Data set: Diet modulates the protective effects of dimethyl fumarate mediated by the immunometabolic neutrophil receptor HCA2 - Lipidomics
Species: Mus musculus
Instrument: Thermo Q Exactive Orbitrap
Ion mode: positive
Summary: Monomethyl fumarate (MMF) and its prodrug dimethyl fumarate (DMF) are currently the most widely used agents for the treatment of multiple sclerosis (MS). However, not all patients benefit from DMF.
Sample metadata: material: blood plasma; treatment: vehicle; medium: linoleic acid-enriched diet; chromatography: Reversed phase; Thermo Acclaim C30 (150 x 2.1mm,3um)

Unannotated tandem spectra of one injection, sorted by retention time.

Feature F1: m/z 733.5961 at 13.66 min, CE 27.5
m/z	rel. int. %
184.0736	100
733.5916	60
91.9496	50
477.3577	23
425.7889	18
418.7449	16
75.8965	14
74.9535	12
62.0054	11

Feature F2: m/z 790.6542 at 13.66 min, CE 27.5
m/z	rel. int. %
184.0739	100
185.0774	21
186.0783	9
262.2538	5
86.0967	4

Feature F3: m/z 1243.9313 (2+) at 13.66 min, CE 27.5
m/z	rel. int. %
653.5516	100
777.5465	82
836.6212	67
2372.2329	32
654.5618	30
1465.2389	29
1728.1229	29
386.5068	21
189.5207	16

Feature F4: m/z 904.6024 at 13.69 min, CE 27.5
m/z	rel. int. %
146.9822	100
653.5498	93
777.5439	39
86.0966	33
836.6167	28
631.5677	21
91.9488	3
95.0863	2
465.2392	2
71.0733	2

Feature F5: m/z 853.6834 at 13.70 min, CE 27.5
m/z	rel. int. %
184.0739	100
670.6131	62
86.0966	26
794.5986	14
185.0775	12
162.9567	11
146.9826	11
91.9540	9
853.6733	4
388.0452	4

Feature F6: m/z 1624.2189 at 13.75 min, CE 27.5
m/z	rel. int. %
653.5515	100
146.9822	65
627.5349	61
951.9297	38
240.3325	32
268.5285	28
161.1719	26
194.0957	25
130.4514	23
131.3168	22

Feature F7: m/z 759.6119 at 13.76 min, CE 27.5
m/z	rel. int. %
184.0739	100
185.0777	13
91.9534	11
759.6172	8
86.0969	4
91.9471	4

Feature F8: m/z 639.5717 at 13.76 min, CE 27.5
m/z	rel. int. %
91.9503	100
57.0703	79
71.0857	57
85.1016	52
95.0858	50
395.7815	37
66.0848	27

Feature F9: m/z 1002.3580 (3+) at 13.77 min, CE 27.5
m/z	rel. int. %
309.2793	100
670.9464	18
588.9966	17
454.9923	16
513.7511	16
310.2844	14
418.6466	13

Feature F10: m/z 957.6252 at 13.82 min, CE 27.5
m/z	rel. int. %
638.5902	100
762.5723	58
91.9531	53
86.0965	18
248.7613	18
731.1899	18
289.0050	17
96.0653	15
80.9053	14

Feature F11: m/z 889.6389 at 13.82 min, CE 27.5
m/z	rel. int. %
638.5862	100
762.5779	54
86.0967	21
146.9824	15
821.6429	12
91.9485	9
91.9545	8
70.9534	5
89.0601	4
201.0278	4

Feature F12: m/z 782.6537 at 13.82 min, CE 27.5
m/z	rel. int. %
184.0740	100
146.9823	28
86.0965	14
262.2528	13
599.5013	13
91.9490	8
577.5220	6
91.9551	5
57.0702	4
71.0859	4

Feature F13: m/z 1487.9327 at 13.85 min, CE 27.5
m/z	rel. int. %
204.0872	100
264.2692	69
186.0767	50
126.0553	21
144.0659	19
618.6202	16
138.0554	15
290.0879	11
168.0660	9
282.2800	7

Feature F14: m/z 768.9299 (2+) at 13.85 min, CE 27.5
m/z	rel. int. %
1185.7998	100
352.0626	75
184.0737	72
1186.7958	16
768.9214	15
982.7092	11
1514.8501	11
132.9875	9
131.7552	7
1496.8337	7

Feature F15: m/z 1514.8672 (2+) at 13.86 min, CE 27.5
m/z	rel. int. %
1185.8003	100
1514.8800	45
1496.8622	20
352.0643	16
1293.7900	14
1326.5575	10
844.5851	7
730.0775	7
311.9178	6
686.6823	6

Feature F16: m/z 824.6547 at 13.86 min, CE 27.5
m/z	rel. int. %
184.0739	100
146.9822	55
641.5466	23
86.0967	20
619.5662	12
91.9532	6
765.5479	5
640.5908	2

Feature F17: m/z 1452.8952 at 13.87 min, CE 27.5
m/z	rel. int. %
264.2694	100
204.0877	37
126.0552	31
686.2526	29
618.9354	29
471.4298	28
129.8925	28

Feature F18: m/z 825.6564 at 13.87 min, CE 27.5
m/z	rel. int. %
184.0738	100
146.9822	48
642.5519	16
86.0968	16
620.5696	11
185.0777	10
91.9493	9
766.5354	4
265.2477	3
182.8465	3

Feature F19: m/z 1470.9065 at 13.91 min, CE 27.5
m/z	rel. int. %
204.0873	100
264.2693	75
186.0767	56
126.0553	29
144.0660	24
138.0553	20
618.6201	17
290.0881	14
168.0662	12
282.2797	10

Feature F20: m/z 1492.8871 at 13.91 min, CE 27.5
m/z	rel. int. %
1185.7999	100
982.7181	9
1448.8915	4
1186.0588	2

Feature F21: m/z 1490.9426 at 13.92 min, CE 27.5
m/z	rel. int. %
204.0872	100
264.2691	71
186.0767	45
144.0655	30
205.0906	28
265.2736	26
980.9460	24
589.8927	23
139.0586	22
587.5117	21

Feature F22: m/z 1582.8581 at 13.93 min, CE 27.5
m/z	rel. int. %
1185.8076	100
1004.7023	31
352.0664	26
606.3788	26
540.6688	23
218.9592	22
501.5692	22
141.3799	17
170.4403	16

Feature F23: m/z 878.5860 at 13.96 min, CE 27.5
m/z	rel. int. %
146.9822	100
627.5356	65
751.5242	33
86.0968	32
810.6050	30
605.5502	30
184.0742	21
91.9542	16
91.9482	12
299.0741	7

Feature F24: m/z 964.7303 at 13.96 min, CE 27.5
m/z	rel. int. %
622.6163	100
91.9506	81
282.2820	37
309.2814	33
300.2907	29
652.1570	28
452.3189	27
604.6160	26
466.5711	24
73.0184	23

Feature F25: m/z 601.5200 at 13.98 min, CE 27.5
m/z	rel. int. %
95.0858	100
91.9543	80
91.9484	75
81.0704	68
69.0701	67
93.0702	58
109.1014	52
67.0546	46
313.2762	46
161.0434	44

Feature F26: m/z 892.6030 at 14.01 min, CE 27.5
m/z	rel. int. %
146.9823	100
641.5520	54
184.0738	41
765.5397	36
824.5552	36
86.0966	33
619.5630	23
91.9502	21
735.4578	8
845.2122	7

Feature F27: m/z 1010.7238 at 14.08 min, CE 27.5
m/z	rel. int. %
651.5362	100
91.9489	57
309.2784	51
244.9377	37
254.9807	35
140.0732	30
83.0855	29
383.1688	29

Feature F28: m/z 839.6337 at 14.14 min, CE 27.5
m/z	rel. int. %
184.0742	100
91.9536	17
185.0775	6
146.9822	6
458.6813	6
697.2697	5
137.9400	5
449.4144	5
87.9535	4
113.9459	4

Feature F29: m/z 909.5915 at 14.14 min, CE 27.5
m/z	rel. int. %
146.9823	100
641.5472	89
91.9539	70
91.9481	44
86.0969	43
765.5360	43
225.2339	23
173.0477	23
376.2840	22
307.1241	19

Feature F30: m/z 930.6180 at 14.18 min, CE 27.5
m/z	rel. int. %
679.5654	100
146.9822	74
803.5582	33
86.0966	28
862.6291	25
91.9540	12
657.5813	12
91.9481	7
535.6799	6
90.9337	5

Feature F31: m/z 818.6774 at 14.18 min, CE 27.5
m/z	rel. int. %
184.0738	100
91.9513	19
282.2812	17
638.6085	15
60.0450	11
264.2702	7
265.2552	6
300.2915	6
185.0791	5
675.0856	4

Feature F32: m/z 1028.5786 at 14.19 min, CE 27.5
m/z	rel. int. %
824.6107	100
641.5483	88
146.9817	85
765.5421	81
91.9515	78
86.0966	56
888.9585	22
860.7398	20
889.3782	20

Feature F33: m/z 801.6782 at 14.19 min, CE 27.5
m/z	rel. int. %
184.0739	100
185.0780	11
186.0787	4
91.9486	4
91.9546	3
86.0967	2

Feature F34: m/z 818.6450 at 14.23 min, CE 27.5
m/z	rel. int. %
818.6502	100
184.0739	45
91.9535	6
90.9615	5
638.6124	5
282.2815	4
60.0450	3
656.5975	2
715.0095	2
185.0785	2

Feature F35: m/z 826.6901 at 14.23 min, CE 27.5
m/z	rel. int. %
184.0739	100
146.9822	43
86.0967	22
643.5559	18
185.0777	12
621.5693	7
91.9526	6
642.5574	4
164.0093	4
147.9854	4

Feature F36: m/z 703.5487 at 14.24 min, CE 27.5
m/z	rel. int. %
184.0742	100
265.1787	96
91.9541	84
703.5492	73
461.3596	70
439.3796	60
91.9482	52
498.1010	29
146.8447	27
472.8314	27

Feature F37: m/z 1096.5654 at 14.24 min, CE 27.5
m/z	rel. int. %
146.9828	100
641.5490	83
91.9534	81
824.6110	68
765.5441	54
86.0969	34
625.6595	32
654.2070	28
89.9105	28
246.1354	27

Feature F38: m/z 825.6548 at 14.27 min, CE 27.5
m/z	rel. int. %
184.0739	100
146.9822	85
642.5541	30
86.0967	28
620.5721	17
766.5467	9
641.5495	5
185.0777	5
147.9864	4
87.1001	4

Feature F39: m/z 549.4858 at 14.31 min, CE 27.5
m/z	rel. int. %
549.4856	100
91.9496	38
149.0601	11
175.2099	10
93.0721	10
131.9615	9
150.9286	9
73.0732	9

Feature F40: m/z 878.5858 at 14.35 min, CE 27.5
m/z	rel. int. %
184.0738	100
146.9823	93
627.5342	57
751.5236	36
91.9523	36
86.0968	34
810.5959	29
192.0688	14
605.5480	14
239.2784	12

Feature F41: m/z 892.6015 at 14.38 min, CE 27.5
m/z	rel. int. %
146.9823	100
641.5494	78
184.0741	40
765.5446	39
86.0967	39
619.5691	36
824.6172	30
91.9527	20
523.0775	6
529.9204	5

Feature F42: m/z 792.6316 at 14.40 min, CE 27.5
m/z	rel. int. %
792.6340	100
184.0739	44
91.9518	15
185.0782	6
708.9297	5
88.0701	5
566.2890	4
250.2247	4
186.0780	4
59.9230	3

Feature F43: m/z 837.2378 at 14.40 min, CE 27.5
m/z	rel. int. %
184.0739	100
91.9520	40
146.9822	34
86.0965	12
357.0722	12
301.0607	11
244.1872	11
653.5403	10
248.7777	10
87.9333	9

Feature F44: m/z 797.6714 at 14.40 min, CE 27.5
m/z	rel. int. %
91.9499	100
184.0741	80
250.2537	62
447.1106	33
437.9355	32
91.9549	31
469.9843	31
66.9218	23

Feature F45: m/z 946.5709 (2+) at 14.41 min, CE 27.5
m/z	rel. int. %
810.6025	100
627.5425	98
751.5250	72
309.2797	38
951.6824	36
899.4572	35
360.7477	32
497.1373	32
288.5063	30
341.8412	30

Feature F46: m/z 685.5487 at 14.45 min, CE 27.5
m/z	rel. int. %
91.9533	100
617.5115	81
502.2760	48
264.0223	46
305.3484	42
376.2471	42
315.7635	40
91.9482	37
58.0483	32
89.8822	31

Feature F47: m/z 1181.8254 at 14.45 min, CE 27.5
m/z	rel. int. %
91.9513	100
636.6287	89
204.0882	71
865.2836	44
168.9284	44
339.7192	40
490.7540	38
278.7863	37
260.8607	36
537.5841	35

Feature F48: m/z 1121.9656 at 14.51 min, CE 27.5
m/z	rel. int. %
591.4977	100
553.4588	69
91.9530	29
945.5938	9
968.9145	9
287.0344	8
634.0365	8
929.9141	8
110.0248	7

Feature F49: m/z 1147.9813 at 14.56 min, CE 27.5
m/z	rel. int. %
617.5131	100
553.4581	16
91.9500	14
919.0856	5
117.8993	4
89.0849	3

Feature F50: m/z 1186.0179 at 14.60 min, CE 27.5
m/z	rel. int. %
617.5134	100
575.5037	66
633.5056	59
91.9524	40
591.4968	35
820.7629	15
958.6769	15
738.5899	14
418.7944	14
758.5201	13

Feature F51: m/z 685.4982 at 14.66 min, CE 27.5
m/z	rel. int. %
91.9526	100
222.9787	16
144.9227	13
74.0967	12
62.9677	9

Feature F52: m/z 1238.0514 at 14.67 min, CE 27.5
m/z	rel. int. %
643.5292	100
617.5143	65
91.9538	18
91.9481	12
1072.7700	7
287.9731	6
253.9979	6
256.1030	6
291.0058	6

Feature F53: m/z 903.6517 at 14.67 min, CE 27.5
m/z	rel. int. %
652.6022	100
776.5941	59
86.0967	24
146.9821	16
835.6641	12
91.9539	5
652.7133	4
91.9481	4
831.9243	2
804.9323	2

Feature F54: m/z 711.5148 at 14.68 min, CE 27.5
m/z	rel. int. %
91.9486	100
643.5292	93
91.9545	67
370.2634	52
594.3817	51
342.8976	51
180.1997	46
126.0882	46

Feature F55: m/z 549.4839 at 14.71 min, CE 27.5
m/z	rel. int. %
549.4872	100
91.9509	17
406.3892	6
223.0462	5
53.9982	5
87.0074	5
134.1004	5
58.9163	4
59.9314	4
61.9601	4

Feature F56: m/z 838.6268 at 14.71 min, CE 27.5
m/z	rel. int. %
655.6158	100
146.9822	63
86.0967	46
779.6052	43
654.6089	43
184.0739	38
653.6059	27
87.1001	9
778.6041	9
633.5861	8

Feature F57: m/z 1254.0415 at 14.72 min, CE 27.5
m/z	rel. int. %
633.5085	100
643.5292	81
433.3296	18
411.3476	18
461.3617	12
439.3801	9
91.9518	5
183.1748	3
155.1438	2

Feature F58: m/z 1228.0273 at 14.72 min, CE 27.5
m/z	rel. int. %
633.5085	100
617.5136	61
433.3302	22
411.3450	18
439.3785	9
461.3598	9
91.9497	7
183.1750	6
109.1016	3
652.6079	3

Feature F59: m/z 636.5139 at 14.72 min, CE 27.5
m/z	rel. int. %
636.5191	100
91.9544	36
413.3545	28
414.3555	25
91.9483	23
436.3395	21
441.3823	18
435.3367	16
464.3733	13
632.9701	12

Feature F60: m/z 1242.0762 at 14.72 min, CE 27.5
m/z	rel. int. %
652.6021	100
776.5953	58
835.6697	20
86.0966	17
653.6063	13
146.9822	11
777.5997	7
612.6090	3
